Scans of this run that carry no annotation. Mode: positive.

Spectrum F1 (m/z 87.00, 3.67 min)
large (above 33% of base peak):
77.999, 78.903

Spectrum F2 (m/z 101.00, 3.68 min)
large (above 33% of base peak):
83.050
medium (8-33%):
82.012, 86.004, 87.002, 89.003, 101.004
small (below 8%):
77.996

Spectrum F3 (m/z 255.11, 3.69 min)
large (above 33% of base peak):
255.110
small (below 8%):
100.113, 239.122

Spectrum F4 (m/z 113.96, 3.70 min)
large (above 33% of base peak):
90.948
medium (8-33%):
79.055, 91.058
small (below 8%):
86.061, 91.002, 96.081, 108.959

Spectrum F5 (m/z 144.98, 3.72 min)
large (above 33% of base peak):
121.966, 122.020
medium (8-33%):
103.956
small (below 8%):
79.022, 84.960, 93.037

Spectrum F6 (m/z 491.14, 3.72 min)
large (above 33% of base peak):
149.071, 282.124, 297.147
medium (8-33%):
136.076, 149.084, 162.079, 182.063
small (below 8%):
267.136, 328.109

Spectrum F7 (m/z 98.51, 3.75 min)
large (above 33% of base peak):
87.005
medium (8-33%):
78.000, 81.071, 86.004, 90.948, 96.010
small (below 8%):
76.999, 80.946

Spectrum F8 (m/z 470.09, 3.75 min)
large (above 33% of base peak):
149.071, 282.124, 297.147
medium (8-33%):
136.076, 149.084, 162.079
small (below 8%):
121.089, 266.128, 268.145, 278.129, 279.137, 296.138

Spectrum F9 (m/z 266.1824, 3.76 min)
large (above 33% of base peak):
166.074, 167.077, 266.182
medium (8-33%):
165.071
small (below 8%):
123.024, 124.028, 125.030

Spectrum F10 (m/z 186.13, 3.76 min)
large (above 33% of base peak):
163.115
medium (8-33%):
75.027, 77.006, 79.022, 93.037, 95.016, 107.053, 127.094, 145.104
small (below 8%):
81.071, 89.042, 121.068, 123.117

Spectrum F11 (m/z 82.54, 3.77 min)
large (above 33% of base peak):
80.035

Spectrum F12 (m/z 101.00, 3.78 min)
large (above 33% of base peak):
83.050
medium (8-33%):
82.012, 87.002, 101.004
small (below 8%):
75.992, 77.997, 89.003, 91.017

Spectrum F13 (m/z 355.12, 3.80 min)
large (above 33% of base peak):
149.071, 282.124, 297.147, 355.122
medium (8-33%):
149.084, 162.079, 281.116, 296.139
small (below 8%):
121.089, 136.076, 328.111

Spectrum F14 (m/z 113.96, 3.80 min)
large (above 33% of base peak):
90.948, 113.964
medium (8-33%):
79.055, 91.058
small (below 8%):
91.002, 96.081, 108.958

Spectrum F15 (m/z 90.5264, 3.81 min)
large (above 33% of base peak):
79.018, 88.005, 88.024
small (below 8%):
84.946

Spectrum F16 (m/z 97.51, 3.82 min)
large (above 33% of base peak):
76.999, 86.004
medium (8-33%):
79.022, 95.009
small (below 8%):
79.055

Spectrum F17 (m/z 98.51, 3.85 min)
large (above 33% of base peak):
87.005
medium (8-33%):
77.999, 81.071, 86.004, 90.948
small (below 8%):
76.999, 79.055, 80.946, 96.010

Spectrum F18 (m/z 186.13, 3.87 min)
large (above 33% of base peak):
145.104, 163.115
medium (8-33%):
75.027, 77.006, 79.022, 93.037, 95.016, 107.053, 127.094
small (below 8%):
83.086, 89.042, 121.068, 180.035, 181.125

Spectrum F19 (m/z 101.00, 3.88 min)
large (above 33% of base peak):
83.050
medium (8-33%):
82.012, 87.002, 101.004
small (below 8%):
77.997, 89.003

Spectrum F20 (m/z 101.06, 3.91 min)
large (above 33% of base peak):
83.050, 101.060
medium (8-33%):
82.012, 87.002
small (below 8%):
89.002

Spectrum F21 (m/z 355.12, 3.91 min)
large (above 33% of base peak):
149.071, 282.124, 296.139, 297.147, 355.122
medium (8-33%):
149.083, 281.115
small (below 8%):
121.089, 136.076, 162.079, 328.113

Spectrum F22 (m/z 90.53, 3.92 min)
large (above 33% of base peak):
79.019, 88.005, 88.024
medium (8-33%):
87.005
small (below 8%):
82.920

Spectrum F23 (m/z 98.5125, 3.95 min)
large (above 33% of base peak):
87.005
medium (8-33%):
78.000, 81.070, 86.004
small (below 8%):
76.999, 80.946, 90.948, 95.009, 96.010

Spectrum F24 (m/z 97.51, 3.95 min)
large (above 33% of base peak):
76.999, 86.004
medium (8-33%):
95.009
small (below 8%):
79.022

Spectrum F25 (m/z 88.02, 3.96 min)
large (above 33% of base peak):
76.999, 86.004
medium (8-33%):
88.022
small (below 8%):
77.989, 79.022, 85.007

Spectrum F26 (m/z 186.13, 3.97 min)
large (above 33% of base peak):
145.104, 163.115
medium (8-33%):
75.027, 77.006, 79.022, 93.037, 95.016, 107.053, 127.094
small (below 8%):
89.042, 121.068, 181.125

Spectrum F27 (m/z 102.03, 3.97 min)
large (above 33% of base peak):
79.018
medium (8-33%):
88.001, 88.024
small (below 8%):
78.998, 84.053, 87.002, 97.008

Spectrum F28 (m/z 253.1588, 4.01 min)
large (above 33% of base peak):
253.159
medium (8-33%):
133.065, 157.065, 159.081, 183.080, 197.097
small (below 8%):
81.070, 93.071, 107.086, 109.101, 145.065, 171.081, 198.104, 211.112

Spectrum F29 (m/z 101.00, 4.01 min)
large (above 33% of base peak):
83.050
medium (8-33%):
82.012, 87.002, 89.002, 101.004
small (below 8%):
77.997, 84.949, 86.004, 96.007

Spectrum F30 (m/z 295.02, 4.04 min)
large (above 33% of base peak):
232.999, 279.995, 295.018
medium (8-33%):
234.007

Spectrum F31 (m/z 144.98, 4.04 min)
large (above 33% of base peak):
121.966
medium (8-33%):
79.022, 103.956, 122.020
small (below 8%):
75.027, 93.037

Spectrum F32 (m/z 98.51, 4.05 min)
large (above 33% of base peak):
87.005
medium (8-33%):
77.999, 81.071, 86.004
small (below 8%):
90.948, 95.009, 96.010

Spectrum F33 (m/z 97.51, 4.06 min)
large (above 33% of base peak):
76.999, 86.004
medium (8-33%):
79.022, 95.009

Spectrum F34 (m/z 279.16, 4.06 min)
large (above 33% of base peak):
149.023, 249.209
medium (8-33%):
100.113

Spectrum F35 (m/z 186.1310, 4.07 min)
large (above 33% of base peak):
145.104, 163.115
medium (8-33%):
75.027, 77.006, 79.022, 93.037, 95.016, 107.053, 127.094
small (below 8%):
83.086, 89.042, 121.068, 181.125

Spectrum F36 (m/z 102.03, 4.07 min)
large (above 33% of base peak):
79.018
medium (8-33%):
88.024

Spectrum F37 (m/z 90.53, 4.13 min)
large (above 33% of base peak):
79.019, 88.005, 88.024
medium (8-33%):
76.516
small (below 8%):
87.506

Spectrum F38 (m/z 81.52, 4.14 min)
large (above 33% of base peak):
79.018, 79.055
small (below 8%):
79.051

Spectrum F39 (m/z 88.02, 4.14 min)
large (above 33% of base peak):
76.999, 86.004
small (below 8%):
77.989, 79.022, 85.008, 88.022

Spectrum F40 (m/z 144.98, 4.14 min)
large (above 33% of base peak):
121.966
medium (8-33%):
79.022, 103.956, 122.019
small (below 8%):
75.027, 77.006, 93.037, 95.016

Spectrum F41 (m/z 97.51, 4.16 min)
large (above 33% of base peak):
76.999, 86.004
medium (8-33%):
95.009
small (below 8%):
79.022, 79.055

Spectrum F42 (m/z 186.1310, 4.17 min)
large (above 33% of base peak):
163.115
medium (8-33%):
75.027, 77.006, 79.022, 93.037, 95.016, 107.053, 127.094, 145.104
small (below 8%):
89.042, 121.068, 181.126

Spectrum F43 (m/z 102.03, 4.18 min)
large (above 33% of base peak):
79.018
medium (8-33%):
88.024
small (below 8%):
84.053, 88.000, 91.002, 97.008

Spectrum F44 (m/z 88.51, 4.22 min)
large (above 33% of base peak):
76.999, 86.004
medium (8-33%):
79.022
small (below 8%):
77.989

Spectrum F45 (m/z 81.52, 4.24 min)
large (above 33% of base peak):
79.019, 79.055
small (below 8%):
78.996

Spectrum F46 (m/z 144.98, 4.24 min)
large (above 33% of base peak):
121.966
medium (8-33%):
79.022, 103.956, 122.020
small (below 8%):
75.027, 77.006, 84.960, 93.037, 95.017

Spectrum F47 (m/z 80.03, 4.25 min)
large (above 33% of base peak):
76.999, 77.989
medium (8-33%):
77.997

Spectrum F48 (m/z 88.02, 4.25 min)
large (above 33% of base peak):
76.999, 86.004
medium (8-33%):
79.022, 88.022
small (below 8%):
77.989

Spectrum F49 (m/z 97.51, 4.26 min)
large (above 33% of base peak):
76.999, 86.004
medium (8-33%):
95.009
small (below 8%):
79.022, 79.055

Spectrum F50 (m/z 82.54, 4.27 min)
large (above 33% of base peak):
80.035
medium (8-33%):
77.781

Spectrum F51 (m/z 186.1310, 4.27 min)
large (above 33% of base peak):
163.115
medium (8-33%):
75.027, 77.006, 79.022, 93.037, 95.016, 107.053, 127.094, 145.104
small (below 8%):
89.042, 121.068, 181.126

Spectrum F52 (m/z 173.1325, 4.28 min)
large (above 33% of base peak):
145.101, 173.133
medium (8-33%):
117.070
small (below 8%):
144.094

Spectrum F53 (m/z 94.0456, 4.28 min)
large (above 33% of base peak):
80.035, 82.014
medium (8-33%):
80.946, 82.995, 90.915, 91.002

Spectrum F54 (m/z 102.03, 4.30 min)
large (above 33% of base peak):
79.018
medium (8-33%):
88.024

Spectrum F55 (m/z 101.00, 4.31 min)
large (above 33% of base peak):
83.050
medium (8-33%):
77.997, 87.002, 89.003, 96.007
small (below 8%):
82.012, 83.086, 86.004, 101.004

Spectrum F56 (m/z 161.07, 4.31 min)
large (above 33% of base peak):
137.987, 161.070
medium (8-33%):
78.950, 114.971
small (below 8%):
87.092, 96.961, 117.070, 128.952, 133.065

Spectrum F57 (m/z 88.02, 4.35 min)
large (above 33% of base peak):
76.999, 86.004
small (below 8%):
77.989, 79.022, 85.007, 88.022

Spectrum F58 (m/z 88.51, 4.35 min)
large (above 33% of base peak):
76.999, 86.004
medium (8-33%):
79.022

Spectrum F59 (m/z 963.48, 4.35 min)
large (above 33% of base peak):
151.076, 189.091, 256.154, 327.159, 410.196, 570.307
medium (8-33%):
98.061, 292.131, 329.175, 370.203, 412.210, 462.274, 606.276
small (below 8%):
165.091

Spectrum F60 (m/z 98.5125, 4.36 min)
large (above 33% of base peak):
87.005
medium (8-33%):
77.999, 81.071, 86.004, 90.949
small (below 8%):
76.999, 79.055, 96.010

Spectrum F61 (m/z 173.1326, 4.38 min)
large (above 33% of base peak):
145.101, 173.133
medium (8-33%):
117.070
small (below 8%):
144.093

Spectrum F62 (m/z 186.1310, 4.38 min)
large (above 33% of base peak):
75.027, 145.104, 163.115
medium (8-33%):
77.006, 79.022, 93.037, 95.016, 107.053, 127.094
small (below 8%):
89.042, 121.068, 181.125

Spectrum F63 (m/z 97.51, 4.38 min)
large (above 33% of base peak):
76.999, 86.004
medium (8-33%):
95.009
small (below 8%):
79.022, 79.055

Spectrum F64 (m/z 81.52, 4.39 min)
large (above 33% of base peak):
79.018, 79.055

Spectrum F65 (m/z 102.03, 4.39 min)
large (above 33% of base peak):
79.018
medium (8-33%):
88.024
small (below 8%):
84.053

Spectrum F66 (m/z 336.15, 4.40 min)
large (above 33% of base peak):
160.043, 176.071, 177.074, 279.093
medium (8-33%):
84.081, 114.038, 161.046, 278.090, 336.151
small (below 8%):
85.085, 91.055, 115.041, 189.069, 190.072

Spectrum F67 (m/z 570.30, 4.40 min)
large (above 33% of base peak):
256.154
medium (8-33%):
151.075, 189.091, 370.201, 570.305
small (below 8%):
165.091, 327.158

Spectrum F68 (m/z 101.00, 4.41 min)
large (above 33% of base peak):
83.050
medium (8-33%):
77.997, 82.012, 86.004, 87.002, 89.003, 101.004
small (below 8%):
83.086, 84.090, 98.007

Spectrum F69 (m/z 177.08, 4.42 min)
large (above 33% of base peak):
98.024, 149.024, 168.078
medium (8-33%):
99.027, 118.042, 135.080
small (below 8%):
87.120, 128.951, 140.887, 152.023

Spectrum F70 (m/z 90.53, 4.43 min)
large (above 33% of base peak):
79.019, 88.005, 88.024
medium (8-33%):
76.516, 87.505
small (below 8%):
79.732

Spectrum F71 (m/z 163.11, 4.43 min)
large (above 33% of base peak):
84.960, 139.982
medium (8-33%):
80.946, 116.966
small (below 8%):
98.956, 102.971, 163.113

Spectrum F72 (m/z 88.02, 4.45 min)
large (above 33% of base peak):
76.999, 86.004
medium (8-33%):
88.022
small (below 8%):
79.022

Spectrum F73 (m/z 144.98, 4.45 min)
large (above 33% of base peak):
121.966
medium (8-33%):
79.022, 103.956, 122.020
small (below 8%):
75.027, 77.006, 93.037, 95.016

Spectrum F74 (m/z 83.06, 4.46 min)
large (above 33% of base peak):
80.035, 83.061

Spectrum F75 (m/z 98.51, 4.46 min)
large (above 33% of base peak):
87.005
medium (8-33%):
78.000, 81.071, 86.004, 90.948, 96.010

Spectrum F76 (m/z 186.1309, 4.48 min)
large (above 33% of base peak):
75.027, 145.104, 163.115
medium (8-33%):
77.006, 79.022, 93.037, 95.016, 107.053, 127.094
small (below 8%):
89.042, 121.068, 181.126

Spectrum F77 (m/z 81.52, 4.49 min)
large (above 33% of base peak):
79.019, 79.055
small (below 8%):
77.048

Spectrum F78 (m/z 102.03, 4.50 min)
large (above 33% of base peak):
79.018
medium (8-33%):
88.024
small (below 8%):
78.995, 84.053

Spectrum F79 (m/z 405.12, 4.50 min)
large (above 33% of base peak):
344.100, 405.117
medium (8-33%):
122.097
small (below 8%):
304.068, 333.095, 348.058, 361.127, 387.105, 388.089

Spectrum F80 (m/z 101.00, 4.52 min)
large (above 33% of base peak):
83.050
medium (8-33%):
82.012, 86.004, 87.002, 89.003, 101.004
small (below 8%):
77.997, 83.086, 96.007

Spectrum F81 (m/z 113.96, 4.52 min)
large (above 33% of base peak):
90.948, 113.964
medium (8-33%):
79.055
small (below 8%):
91.002, 91.058, 96.081, 108.959

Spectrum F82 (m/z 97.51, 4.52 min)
large (above 33% of base peak):
76.999, 86.004
medium (8-33%):
95.009
small (below 8%):
79.022, 79.055

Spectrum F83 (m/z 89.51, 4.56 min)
large (above 33% of base peak):
87.005
medium (8-33%):
77.999
small (below 8%):
75.497

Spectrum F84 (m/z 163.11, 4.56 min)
large (above 33% of base peak):
84.960, 139.982
medium (8-33%):
80.946, 116.966
small (below 8%):
98.956, 102.971, 163.113

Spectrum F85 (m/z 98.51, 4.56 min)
large (above 33% of base peak):
87.005
medium (8-33%):
77.999, 81.070, 90.948
small (below 8%):
86.004, 95.009, 96.010

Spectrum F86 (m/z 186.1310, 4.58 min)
large (above 33% of base peak):
75.027, 145.104, 163.115
medium (8-33%):
77.006, 79.022, 93.037, 95.016, 107.053, 127.094
small (below 8%):
89.042, 121.068, 181.125

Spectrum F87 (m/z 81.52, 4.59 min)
large (above 33% of base peak):
79.018, 79.055
small (below 8%):
79.910

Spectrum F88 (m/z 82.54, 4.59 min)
large (above 33% of base peak):
80.035
medium (8-33%):
77.030, 80.535

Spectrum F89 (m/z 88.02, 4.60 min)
large (above 33% of base peak):
76.999, 86.004
medium (8-33%):
88.022
small (below 8%):
77.989, 79.022, 83.066, 85.008

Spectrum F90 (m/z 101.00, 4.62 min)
large (above 33% of base peak):
83.050
medium (8-33%):
82.012, 87.002, 89.002, 101.004
small (below 8%):
95.010, 98.007

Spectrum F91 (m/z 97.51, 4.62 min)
large (above 33% of base peak):
76.999, 86.004
medium (8-33%):
95.010
small (below 8%):
79.055, 90.948

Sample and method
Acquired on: Q Exactive
Study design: A mixture of 137 standard compounds at equimolar concentration was serially diluted tenfold from 10 uM to 100 pM to build a calibration curve. Each dilution series was injected three times on different days under identical conditions.
Method: Q Exactive
Material: mixture of 137 standard compounds
Dose: 1 uM
Run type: standard
Study: 137 Standarts QE No Background
Keywords: Calibration Curve, 137 Standards
Accession: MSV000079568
